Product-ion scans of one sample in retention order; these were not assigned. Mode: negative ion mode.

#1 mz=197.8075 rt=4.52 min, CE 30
x: [197.8075, 162.8387, 160.8417]
rel: [100, 62, 24]

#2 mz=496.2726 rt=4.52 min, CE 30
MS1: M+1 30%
x: [496.4622, 496.4208, 496.2718, 496.1192, 496.0807]
rel: [1, 1, 100, 1, 1]

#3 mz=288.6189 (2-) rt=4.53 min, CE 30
x: [481.2816, 480.2764, 479.2639, 478.2553, 288.6185, 96.9599]
rel: [1, 2, 1, 1, 100, 4]

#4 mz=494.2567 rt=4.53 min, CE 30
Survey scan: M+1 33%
x: [494.2556, 318.2164, 162.0230, 113.0243, 80.9654, 54.9184]
rel: [100, 1, 2, 2, 1, 4]

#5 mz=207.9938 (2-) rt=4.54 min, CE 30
x: [337.0336, 336.0299, 256.0732, 207.9936, 200.9859, 168.5169, 168.0153, 121.0293, 80.9651, 79.9572]
rel: [8, 50, 11, 60, 16, 14, 98, 12, 7, 100]

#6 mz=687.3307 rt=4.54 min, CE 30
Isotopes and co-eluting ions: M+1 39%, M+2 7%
x: [687.3295, 607.3539, 496.2716, 464.3006, 207.9933]
rel: [100, 1, 1, 1, 2]

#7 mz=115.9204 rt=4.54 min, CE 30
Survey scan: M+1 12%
x: [115.9204, 99.9256, 74.0249, 73.0294]
rel: [100, 6, 1, 1]

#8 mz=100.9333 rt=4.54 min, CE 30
x: [100.9333, 73.0294, 59.0137]
rel: [100, 2, 1]

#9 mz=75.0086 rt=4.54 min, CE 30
x: [75.0086, 72.9930, 47.0139]
rel: [100, 1, 1]

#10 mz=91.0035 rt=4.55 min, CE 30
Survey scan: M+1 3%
x: [44.9981]
rel: [100]

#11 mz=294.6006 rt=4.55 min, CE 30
x: [96.9599, 79.9574]
rel: [100, 1]

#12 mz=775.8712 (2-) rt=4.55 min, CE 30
x: [958.5057, 957.5039, 515.2861, 514.2826, 306.0761, 297.6147, 297.1176, 296.6160, 296.1094, 295.6084]
rel: [11, 26, 7, 37, 2, 2, 22, 100, 3, 6]

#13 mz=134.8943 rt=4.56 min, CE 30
x: [134.9215, 134.9154, 134.8942, 134.8675]
rel: [1, 1, 100, 3]

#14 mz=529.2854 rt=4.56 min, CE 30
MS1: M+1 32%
x: [529.2828, 297.1176, 96.9599]
rel: [100, 7, 1]

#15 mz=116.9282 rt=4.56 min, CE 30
x: [116.9282, 99.9255, 73.0293]
rel: [100, 1, 1]

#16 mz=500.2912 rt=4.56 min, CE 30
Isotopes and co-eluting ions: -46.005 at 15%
x: [500.4832, 500.2869, 500.0944, 499.2914]
rel: [1, 100, 1, 17]

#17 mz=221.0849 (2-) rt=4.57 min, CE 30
x: [346.2121, 345.2094, 221.0847, 210.5266, 176.8590, 98.9558, 96.9599, 89.7842, 79.9574, 60.4878]
rel: [9, 48, 100, 1, 2, 2, 78, 1, 2, 1]

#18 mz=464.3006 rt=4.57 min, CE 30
x: [464.3011, 339.0365, 285.2063, 152.9957, 124.0064, 101.9336, 100.9335, 96.9596, 80.9649, 74.0246]
rel: [100, 1, 1, 2, 1, 1, 2, 2, 1, 3]

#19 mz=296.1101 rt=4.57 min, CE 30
x: [296.1100, 117.7586, 96.9599, 74.1556, 55.1424, 51.6530, 51.6500]
rel: [46, 2, 100, 3, 3, 2, 2]

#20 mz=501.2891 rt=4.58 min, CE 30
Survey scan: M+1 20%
x: [501.2940, 297.1166, 296.6163, 55.7032, 55.6999]
rel: [100, 1, 2, 2, 3]

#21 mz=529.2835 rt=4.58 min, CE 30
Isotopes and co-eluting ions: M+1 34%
x: [529.2823, 353.2316, 297.1169, 116.9284, 113.0245, 96.9599]
rel: [100, 1, 1, 1, 1, 1]

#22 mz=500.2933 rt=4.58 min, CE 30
x: [500.4829, 500.2886, 500.0943, 499.2913]
rel: [1, 100, 1, 26]

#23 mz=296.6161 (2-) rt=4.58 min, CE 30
x: [497.2765, 496.2724, 296.6160, 96.9599]
rel: [1, 3, 100, 3]

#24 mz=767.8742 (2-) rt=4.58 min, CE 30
x: [942.5121, 941.5087, 515.2864, 514.2827, 512.2679, 297.6165, 297.1176, 296.6159, 296.1100, 295.6083]
rel: [10, 24, 7, 31, 1, 4, 22, 100, 3, 5]

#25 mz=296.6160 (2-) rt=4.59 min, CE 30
x: [498.2739, 497.2754, 496.2723, 298.6165, 298.1168, 98.9556, 96.9598]
rel: [10, 3, 6, 26, 100, 4, 8]

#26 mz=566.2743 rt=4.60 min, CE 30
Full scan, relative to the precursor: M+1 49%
x: [499.2895, 498.2878, 80.9651]
rel: [3, 100, 1]

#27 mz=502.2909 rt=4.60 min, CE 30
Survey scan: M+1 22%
x: [502.2916, 297.1171, 111.0086]
rel: [100, 1, 1]

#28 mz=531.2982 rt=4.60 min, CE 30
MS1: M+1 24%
x: [531.2968, 59.0342]
rel: [100, 4]

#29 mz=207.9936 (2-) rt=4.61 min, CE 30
x: [337.0338, 336.0298, 256.0735, 207.9936, 200.9858, 168.5168, 168.0152, 121.0292, 80.9651, 79.9572]
rel: [8, 50, 10, 60, 16, 13, 96, 11, 6, 100]

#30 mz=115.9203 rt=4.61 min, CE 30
x: [115.9204, 99.9256]
rel: [100, 5]

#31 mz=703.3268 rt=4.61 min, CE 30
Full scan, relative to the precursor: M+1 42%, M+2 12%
x: [703.3244, 527.2664]
rel: [100, 4]

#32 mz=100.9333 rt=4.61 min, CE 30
x: [100.9333, 73.0294]
rel: [100, 1]

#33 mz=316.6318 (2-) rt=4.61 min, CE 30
x: [537.3051, 536.2991, 535.2924, 534.2867, 316.6312, 299.7763, 116.9280, 96.9598, 80.9648]
rel: [2, 5, 3, 1, 100, 1, 4, 10, 1]

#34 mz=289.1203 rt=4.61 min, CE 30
x: [289.1203, 98.9554, 96.9599, 80.9653, 79.9572]
rel: [100, 1, 20, 1, 1]

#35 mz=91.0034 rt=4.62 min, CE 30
x: [44.9981]
rel: [100]

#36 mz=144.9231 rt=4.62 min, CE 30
x: [144.9233, 116.9279, 115.9203, 101.9335, 100.9333]
rel: [2, 1, 1, 2, 100]

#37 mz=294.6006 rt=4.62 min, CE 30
x: [277.2155, 96.9599, 80.9650, 79.9572]
rel: [1, 100, 2, 2]

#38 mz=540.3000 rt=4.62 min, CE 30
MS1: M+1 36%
x: [540.2982, 497.2544, 60.0343]
rel: [100, 1, 4]

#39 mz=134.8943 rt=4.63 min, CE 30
x: [134.9215, 134.9153, 134.8942, 134.8658]
rel: [1, 1, 100, 3]

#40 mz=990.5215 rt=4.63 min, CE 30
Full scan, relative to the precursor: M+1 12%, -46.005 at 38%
x: [945.5189, 944.5176, 943.5152, 942.5138, 941.5079, 926.5139, 925.5023, 499.2917, 498.2879, 104.9491]
rel: [4, 100, 83, 8, 2, 3, 2, 2, 30, 4]

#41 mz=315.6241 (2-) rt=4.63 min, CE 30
x: [536.3002, 535.2910, 534.2872, 533.2716, 315.6239, 125.1637, 116.9285, 96.9599, 80.9650, 79.9571]
rel: [1, 5, 20, 1, 100, 1, 1, 21, 2, 1]

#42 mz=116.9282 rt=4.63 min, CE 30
x: [116.9282, 99.9256, 73.0294]
rel: [100, 2, 1]

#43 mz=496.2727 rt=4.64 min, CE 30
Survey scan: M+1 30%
x: [496.4635, 496.2718, 496.1199, 496.0805]
rel: [1, 100, 1, 1]

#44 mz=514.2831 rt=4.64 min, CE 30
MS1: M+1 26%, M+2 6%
x: [514.2823, 122.9755]
rel: [100, 2]

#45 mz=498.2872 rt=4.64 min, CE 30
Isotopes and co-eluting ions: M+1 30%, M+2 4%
x: [498.2873, 55.3664]
rel: [100, 4]

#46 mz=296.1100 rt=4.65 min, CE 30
x: [296.1098, 134.8944, 96.9599, 85.9200]
rel: [42, 3, 100, 2]

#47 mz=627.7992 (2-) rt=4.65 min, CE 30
x: [515.2862, 514.2828, 485.3257, 452.2449, 451.2349, 297.6163, 297.1177, 296.6161, 296.1110, 295.6086]
rel: [5, 21, 8, 7, 4, 3, 25, 100, 3, 5]

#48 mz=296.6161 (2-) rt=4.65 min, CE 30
x: [498.2746, 497.2756, 496.2733, 298.1171, 296.6163, 96.9599]
rel: [7, 26, 12, 95, 100, 35]

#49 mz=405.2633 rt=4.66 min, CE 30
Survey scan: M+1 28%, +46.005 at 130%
x: [405.2626, 361.2740]
rel: [100, 1]

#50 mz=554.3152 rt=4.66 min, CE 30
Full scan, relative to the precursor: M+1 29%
x: [554.5391, 554.4939, 554.3137, 554.0881]
rel: [1, 1, 100, 1]

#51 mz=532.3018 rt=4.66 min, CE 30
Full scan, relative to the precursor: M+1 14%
x: [532.3016, 59.1457, 59.0342]
rel: [100, 4, 2]

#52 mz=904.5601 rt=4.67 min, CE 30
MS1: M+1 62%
x: [499.2909, 498.2879, 497.2752, 496.2727]
rel: [8, 100, 2, 8]

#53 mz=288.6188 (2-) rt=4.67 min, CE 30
x: [481.2812, 480.2782, 288.6186, 96.9600]
rel: [1, 3, 100, 3]

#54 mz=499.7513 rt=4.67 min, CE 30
x: [296.6165, 55.4778]
rel: [43, 100]

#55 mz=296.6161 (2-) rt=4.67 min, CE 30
x: [498.2707, 497.2753, 496.2714, 298.1166, 296.6160, 96.9599]
rel: [7, 32, 14, 100, 100, 36]

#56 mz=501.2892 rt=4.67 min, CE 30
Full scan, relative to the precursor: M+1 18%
x: [501.2905, 298.1163, 297.1176]
rel: [100, 1, 8]

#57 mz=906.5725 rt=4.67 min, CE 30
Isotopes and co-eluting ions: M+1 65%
x: [500.2900, 499.2914, 498.2880, 497.2801, 496.2714]
rel: [10, 19, 100, 1, 2]

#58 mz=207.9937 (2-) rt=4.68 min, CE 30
x: [337.0330, 336.0299, 256.0733, 215.0013, 207.9936, 200.9858, 168.5168, 168.0153, 121.0292, 79.9572]
rel: [8, 51, 9, 5, 59, 16, 16, 91, 10, 100]

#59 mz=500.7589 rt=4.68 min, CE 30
x: [297.1178]
rel: [100]

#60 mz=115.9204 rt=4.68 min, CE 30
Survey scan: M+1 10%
x: [115.9204, 99.9256, 74.0246, 73.0293]
rel: [100, 6, 1, 1]

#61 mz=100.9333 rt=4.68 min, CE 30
x: [100.9333, 73.0294]
rel: [100, 1]

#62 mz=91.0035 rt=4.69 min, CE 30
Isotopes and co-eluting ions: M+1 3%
x: [44.9981]
rel: [100]

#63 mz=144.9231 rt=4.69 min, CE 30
x: [144.9230, 101.9335, 100.9333]
rel: [2, 2, 100]

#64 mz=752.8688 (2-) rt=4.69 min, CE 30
x: [912.5022, 911.4980, 515.2863, 514.2828, 512.2663, 297.6163, 297.1176, 296.6159, 296.1101, 295.6083]
rel: [9, 22, 6, 26, 1, 2, 20, 100, 3, 6]

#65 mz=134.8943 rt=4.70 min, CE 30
x: [134.9216, 134.8943, 134.8660]
rel: [1, 100, 3]

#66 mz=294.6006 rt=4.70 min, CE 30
x: [98.9555, 96.9599, 79.9572]
rel: [1, 100, 2]

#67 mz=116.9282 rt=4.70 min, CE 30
x: [116.9283, 99.9256, 73.0293]
rel: [100, 1, 1]

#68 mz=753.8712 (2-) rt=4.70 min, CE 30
x: [913.5016, 912.5020, 911.4984, 516.2850, 515.2865, 514.2831, 298.1176, 297.6159, 297.1178, 296.6161]
rel: [5, 19, 17, 4, 15, 28, 3, 25, 56, 100]

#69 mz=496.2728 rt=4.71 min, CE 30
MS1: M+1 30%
x: [496.2720, 55.1424]
rel: [100, 4]

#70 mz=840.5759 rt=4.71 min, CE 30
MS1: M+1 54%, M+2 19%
x: [499.2910, 498.2872]
rel: [6, 100]

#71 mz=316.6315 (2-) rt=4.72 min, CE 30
x: [537.3054, 536.3034, 535.2899, 534.2908, 316.6315, 299.7758, 216.8524, 116.9282, 96.9600]
rel: [1, 5, 2, 1, 100, 2, 1, 6, 7]

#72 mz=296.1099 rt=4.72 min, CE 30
x: [296.1096, 227.3114, 189.6973, 157.4365, 130.0797, 96.9599, 69.3457, 59.3507, 55.1424]
rel: [43, 3, 2, 2, 2, 100, 2, 2, 3]

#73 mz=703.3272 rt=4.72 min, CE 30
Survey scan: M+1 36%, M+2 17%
x: [703.3248, 527.2645, 305.1234]
rel: [100, 2, 2]

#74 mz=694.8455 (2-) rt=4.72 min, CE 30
x: [796.4554, 795.4515, 614.2072, 515.2873, 514.2827, 297.6154, 297.1178, 296.6161, 296.1106, 295.6089]
rel: [6, 15, 5, 4, 18, 3, 25, 100, 4, 6]

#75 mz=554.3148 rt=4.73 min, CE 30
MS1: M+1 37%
x: [554.3131, 552.1884]
rel: [100, 1]

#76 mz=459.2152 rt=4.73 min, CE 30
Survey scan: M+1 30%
x: [117.9285, 116.9283]
rel: [2, 100]

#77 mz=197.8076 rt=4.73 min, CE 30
x: [197.8076, 162.8387, 160.8417, 151.0599, 96.1320, 83.9611]
rel: [100, 62, 24, 1, 1, 1]

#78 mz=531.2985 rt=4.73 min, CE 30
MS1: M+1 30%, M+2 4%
x: [531.2975, 59.0342, 59.0301]
rel: [100, 4, 1]

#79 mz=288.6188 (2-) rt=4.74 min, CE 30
x: [481.2827, 480.2774, 288.6186, 96.9599]
rel: [1, 3, 100, 3]

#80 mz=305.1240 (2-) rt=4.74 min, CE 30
x: [513.2878, 305.1238, 96.9602, 80.9649]
rel: [3, 100, 3, 1]

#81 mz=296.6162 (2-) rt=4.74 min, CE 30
x: [497.2768, 496.2730, 296.6160, 96.9600]
rel: [1, 3, 100, 3]

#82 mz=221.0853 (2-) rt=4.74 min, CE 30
x: [346.2124, 345.2097, 221.0845, 177.0922, 149.0970, 134.0368, 121.0296, 96.9599, 71.0501, 69.0345]
rel: [8, 42, 100, 7, 5, 11, 8, 67, 24, 9]

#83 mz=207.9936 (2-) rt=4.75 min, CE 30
x: [337.0332, 336.0301, 256.0735, 215.0017, 207.9937, 200.9859, 168.5170, 168.0154, 121.0292, 79.9572]
rel: [8, 47, 11, 5, 56, 15, 15, 87, 11, 100]

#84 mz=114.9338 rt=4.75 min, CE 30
x: [114.9338, 99.9256, 97.9315, 71.0500]
rel: [100, 3, 2, 1]

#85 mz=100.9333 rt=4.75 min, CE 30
x: [100.9333, 73.0293]
rel: [100, 1]

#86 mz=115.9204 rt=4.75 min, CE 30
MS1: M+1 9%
x: [115.9204, 99.9256, 98.0242, 74.0247, 73.0295]
rel: [100, 6, 1, 1, 1]

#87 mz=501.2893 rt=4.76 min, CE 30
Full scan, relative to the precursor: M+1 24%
x: [501.2911, 453.3003, 372.2570, 297.1172]
rel: [100, 1, 1, 1]

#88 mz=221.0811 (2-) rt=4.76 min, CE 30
x: [345.2097, 221.0831, 177.0919, 149.0968, 147.0085, 134.0371, 121.0292, 96.9599, 71.0501, 69.0345]
rel: [19, 98, 31, 28, 18, 25, 31, 33, 100, 46]

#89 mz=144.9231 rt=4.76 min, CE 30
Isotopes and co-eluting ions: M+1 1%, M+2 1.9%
x: [144.9230, 116.9281, 101.9334, 100.9333]
rel: [2, 1, 3, 100]

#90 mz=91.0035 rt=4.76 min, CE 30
x: [44.9981]
rel: [100]

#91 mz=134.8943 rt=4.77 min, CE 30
x: [134.9216, 134.8943, 134.8662]
rel: [1, 100, 2]

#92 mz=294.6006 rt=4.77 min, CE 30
x: [96.9599, 80.9653, 79.9572]
rel: [100, 1, 2]

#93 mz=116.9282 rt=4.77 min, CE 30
x: [116.9282, 99.9255, 73.0293]
rel: [100, 2, 1]

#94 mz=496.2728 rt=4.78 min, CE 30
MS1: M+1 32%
x: [496.4637, 496.2719, 496.1194, 496.0813]
rel: [1, 100, 1, 1]

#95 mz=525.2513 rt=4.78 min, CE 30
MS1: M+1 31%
x: [525.2480, 438.2693, 437.2657, 171.0058, 153.9988, 152.9955, 96.9599, 78.9588]
rel: [24, 7, 4, 1, 2, 27, 100, 4]

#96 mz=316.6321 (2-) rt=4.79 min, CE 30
x: [537.3024, 536.3015, 535.2921, 316.6315, 299.7749, 216.8531, 116.9282, 96.9599, 80.9653]
rel: [1, 4, 2, 100, 4, 2, 11, 6, 1]

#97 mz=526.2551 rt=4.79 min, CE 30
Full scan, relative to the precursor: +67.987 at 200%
x: [526.2524, 439.2747, 438.2693, 153.9987, 152.9956, 98.9559, 97.9585, 96.9599]
rel: [20, 1, 2, 1, 8, 2, 1, 100]

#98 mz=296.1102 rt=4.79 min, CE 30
x: [296.1104, 171.9639, 96.9599, 93.0753]
rel: [50, 2, 100, 2]

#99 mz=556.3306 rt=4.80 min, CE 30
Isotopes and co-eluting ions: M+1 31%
x: [556.3289, 498.2876]
rel: [100, 1]

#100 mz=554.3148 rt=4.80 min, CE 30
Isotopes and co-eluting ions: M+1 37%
x: [554.3143, 124.0071]
rel: [100, 1]

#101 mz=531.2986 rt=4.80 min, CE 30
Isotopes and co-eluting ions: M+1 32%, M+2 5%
x: [531.2972, 59.0342]
rel: [100, 4]

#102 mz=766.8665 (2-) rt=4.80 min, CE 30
x: [940.4969, 939.4927, 515.2875, 514.2831, 512.2660, 297.1176, 296.6161, 296.1109, 295.6086, 157.0139]
rel: [11, 28, 8, 40, 2, 19, 100, 5, 10, 2]

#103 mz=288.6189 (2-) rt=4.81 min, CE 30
x: [481.2837, 480.2780, 288.6186, 96.9600]
rel: [1, 3, 100, 3]

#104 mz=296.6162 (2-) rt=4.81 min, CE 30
x: [497.2780, 496.2724, 296.6159, 96.9599]
rel: [1, 3, 100, 3]

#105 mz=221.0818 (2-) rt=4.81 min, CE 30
x: [346.2114, 345.2094, 221.0845, 177.0921, 176.8583, 149.0970, 121.0295, 96.9600, 71.0501, 69.0345]
rel: [9, 43, 100, 8, 7, 7, 9, 68, 25, 12]

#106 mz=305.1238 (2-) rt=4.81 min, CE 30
x: [513.2847, 305.1238, 295.6076, 261.0551, 259.0380, 227.3182, 96.9600, 80.9648]
rel: [3, 100, 1, 1, 1, 1, 3, 1]

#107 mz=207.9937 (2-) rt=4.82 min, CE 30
x: [337.0336, 336.0299, 256.0733, 207.9937, 200.9858, 168.5170, 168.0154, 121.0293, 80.9652, 79.9572]
rel: [9, 52, 10, 57, 16, 14, 88, 11, 6, 100]

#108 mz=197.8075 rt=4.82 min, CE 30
x: [197.8076, 162.8388, 160.8418]
rel: [100, 68, 26]

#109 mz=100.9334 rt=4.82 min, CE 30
x: [100.9333, 73.0293]
rel: [100, 1]

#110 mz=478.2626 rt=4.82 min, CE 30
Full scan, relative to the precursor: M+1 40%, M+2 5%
x: [478.2593, 404.2528, 171.0060, 152.9958, 78.9587]
rel: [100, 1, 2, 3, 1]

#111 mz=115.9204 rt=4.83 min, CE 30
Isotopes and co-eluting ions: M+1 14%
x: [115.9204, 99.9256, 73.0294]
rel: [100, 6, 1]

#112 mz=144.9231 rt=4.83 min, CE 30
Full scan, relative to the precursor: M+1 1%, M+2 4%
x: [144.9230, 101.9336, 100.9334]
rel: [2, 2, 100]

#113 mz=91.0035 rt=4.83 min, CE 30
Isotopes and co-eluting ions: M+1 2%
x: [44.9981]
rel: [100]

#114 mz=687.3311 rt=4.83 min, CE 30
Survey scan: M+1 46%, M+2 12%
x: [687.3295, 607.3801]
rel: [100, 1]

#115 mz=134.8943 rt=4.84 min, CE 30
x: [134.9217, 134.8943, 134.8661]
rel: [1, 100, 2]

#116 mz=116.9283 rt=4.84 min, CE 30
x: [116.9282, 99.9256, 73.0294]
rel: [100, 1, 1]

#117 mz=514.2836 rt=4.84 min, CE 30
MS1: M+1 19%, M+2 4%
x: [514.4838, 514.2827, 514.0811, 513.2792]
rel: [1, 100, 1, 1]

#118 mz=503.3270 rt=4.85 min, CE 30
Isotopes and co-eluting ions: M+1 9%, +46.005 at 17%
x: [503.3279, 459.3143, 441.3265, 440.3245, 317.1341, 55.9264]
rel: [100, 1, 1, 1, 1, 4]

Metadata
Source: Mus musculus
Instrument: Thermo Orbitrap Exploris 120
Study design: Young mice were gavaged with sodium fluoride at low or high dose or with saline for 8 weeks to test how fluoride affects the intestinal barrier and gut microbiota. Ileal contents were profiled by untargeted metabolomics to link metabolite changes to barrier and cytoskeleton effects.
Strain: C57BL/6J
Time: 8 weeks
Material: ileal contents
Dose: 12 mg/kg
Treatment: sodium fluoride (gavage)
Extract: 80% methanol-water
Project: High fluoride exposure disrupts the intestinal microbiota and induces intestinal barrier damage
